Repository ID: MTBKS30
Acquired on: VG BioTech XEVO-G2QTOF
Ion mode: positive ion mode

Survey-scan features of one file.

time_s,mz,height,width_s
91,129.018,4.6e3,7
91,139.003,2.8e3,7
91,157.013,1.5e3,6
91,393.983,1.3e3,6
91,147.028,1.2e3,6
91,437.975,1.1e3,6
94,188.092,1.5e3,11
97,160.108,2.0e3,9
100,153.041,1.7e3,10
105,142.122,3.9e4,5
106,101.023,1.1e3,5
107,182.081,4.1e3,5
107,165.054,2.0e3,5
108,170.044,8.6e2,8
109,121.064,8.3e4,6
109,138.091,1.9e4,6
112,268.104,2.4e3,4
112,206.102,9.0e2,6
113,132.102,1.2e4,4
113,86.097,2.5e3,6
115,152.057,1.2e3,4
115,161.045,9.6e2,6
116,143.034,3.9e3,6
116,186.076,3.1e3,6
116,125.023,1.3e3,6
116,153.018,8.4e2,5
117,619.216,8.6e2,9
119,188.092,1.4e4,4
120,552.178,9.0e2,3
121,221.093,2.1e3,3
121,203.082,2.5e3,3
121,175.086,1.1e3,3
123,168.102,3.0e3,4
123,151.075,9.4e3,4
125,116.070,9.2e2,3
128,306.118,1.6e3,4
128,88.112,3.2e3,5
128,393.220,8.5e2,4
130,249.124,1.0e3,5
131,139.038,9.0e2,4
132,413.192,1.1e3,4
133,368.101,2.5e3,4
133,200.128,1.1e3,5
133,251.139,7.2e3,3
133,206.048,1.5e3,5
137,166.086,2.5e4,4
137,120.080,1.2e4,4
138,301.609,9.2e2,5
140,188.037,1.6e3,3
141,197.080,1.9e3,5
143,676.246,5.1e3,5
145,279.134,2.4e3,4
146,220.118,6.1e3,4
146,252.142,5.9e3,5
146,251.139,3.8e4,5
146,234.112,1.3e3,4
146,250.131,8.5e2,10
148,481.206,8.9e2,5
150,249.124,4.4e3,6
150,219.050,2.3e3,8
151,235.144,4.1e3,4
151,397.197,3.4e3,4
153,660.250,2.9e3,4
155,105.069,1.7e3,3
155,122.096,1.6e3,3
157,158.961,1.5e3,28
159,179.033,8.6e2,6
160,239.095,3.3e3,5
160,178.049,2.7e3,5
160,298.096,1.5e3,5
162,163.039,9.0e4,5
162,355.102,2.2e4,5
162,265.155,1.8e4,6
162,181.049,2.1e3,6
162,393.058,2.1e3,6
162,353.087,1.7e3,7
162,177.055,1.4e3,5
162,145.028,9.2e2,6
162,358.204,8.7e2,5
163,235.145,1.4e3,6
163,325.091,1.1e3,6
163,287.116,9.7e2,4
164,448.194,2.4e3,4
166,438.141,4.8e3,10
166,660.171,3.7e3,7
166,307.167,9.8e2,4
166,439.140,9.4e2,8
167,658.156,1.3e3,7
168,188.070,3.6e4,5
168,205.097,1.9e4,5
170,135.080,2.1e5,7
170,520.279,8.7e2,5
171,152.107,2.5e4,8
174,177.054,9.3e3,4
174,195.065,6.0e3,4
175,319.152,4.2e3,5
175,265.155,3.6e3,5
175,222.115,1.0e3,5
176,773.214,8.6e3,5
176,137.059,1.1e3,7
176,325.095,9.3e2,6
183,757.219,3.8e4,5
183,147.044,4.6e3,10
183,265.154,1.2e3,5
183,612.168,8.5e2,5
184,147.045,2.2e3,7
186,163.038,9.3e4,5
186,355.102,5.4e4,5
186,393.059,3.6e3,5
186,353.087,3.3e3,7
186,400.161,2.8e3,4
186,181.049,1.5e3,5
186,145.028,8.7e2,5
187,468.093,1.0e3,8
188,361.096,9.3e2,7
189,757.219,6.2e4,4
189,611.161,3.2e3,5
189,449.108,2.5e3,4
189,165.054,2.4e3,3
189,595.167,1.1e3,10
189,365.064,8.6e2,3
189,344.135,8.5e2,4
190,468.215,1.2e3,5
190,219.149,1.1e3,7
190,322.122,9.4e2,5
192,209.117,4.7e3,13
194,177.054,1.5e4,5
194,369.119,1.9e3,5
196,408.180,1.5e4,5
196,450.213,4.7e3,5
197,441.116,2.9e3,5
197,420.188,2.2e3,5
197,295.103,9.2e2,5
199,195.065,6.1e3,4
199,395.074,1.8e3,4
200,248.092,6.2e3,7
202,227.128,4.7e3,6
202,427.137,1.8e3,6
202,191.105,1.5e3,4
204,163.039,2.3e4,4
204,355.103,3.2e3,4
204,393.056,1.6e3,4
204,209.154,1.2e3,5
205,179.034,2.4e3,4
205,193.050,2.0e3,4
205,353.086,2.0e3,6
205,383.099,1.3e3,3
205,391.044,1.1e3,4
206,434.218,1.7e3,3
206,158.961,1.0e3,35
208,207.138,3.3e3,4
208,211.133,1.4e3,3
208,219.173,9.0e2,5
209,329.106,1.2e3,4
209,594.136,9.4e2,4
211,147.044,3.9e3,5
211,339.107,2.3e3,4
211,233.084,1.1e3,4
213,508.126,2.0e3,4
214,163.039,4.2e3,3
214,337.092,1.4e3,3
215,485.104,2.5e3,3
215,153.055,1.2e3,5
215,295.102,9.9e2,5
216,235.180,3.5e4,5
216,209.117,2.1e3,4
217,434.217,1.7e3,4
219,219.174,1.4e3,5
219,201.164,1.7e3,4
220,706.278,9.3e2,3
221,177.054,1.4e3,5
223,434.202,7.6e3,4
223,455.132,7.1e3,4
223,462.233,2.0e3,4
223,470.086,1.2e3,3
224,543.226,1.1e3,5
225,219.149,3.6e3,5
225,209.117,8.7e2,5
227,295.103,1.4e4,5
227,259.082,5.6e3,6
227,427.145,5.2e3,5
227,395.191,5.1e3,5
227,263.149,5.1e3,6
227,440.249,4.6e3,6
227,97.028,2.5e3,5
227,241.071,2.4e3,5
227,145.049,2.4e3,5
227,589.200,2.2e3,5
227,229.071,2.1e3,5
227,127.039,2.1e3,6
227,163.060,2.1e3,5
227,247.080,1.9e3,5
227,133.049,1.8e3,5
227,211.060,1.6e3,5
227,457.154,1.5e3,5
227,115.039,1.4e3,7
227,233.138,1.3e3,5
227,223.061,1.1e3,5
227,85.028,9.7e2,5
228,412.217,1.2e4,6
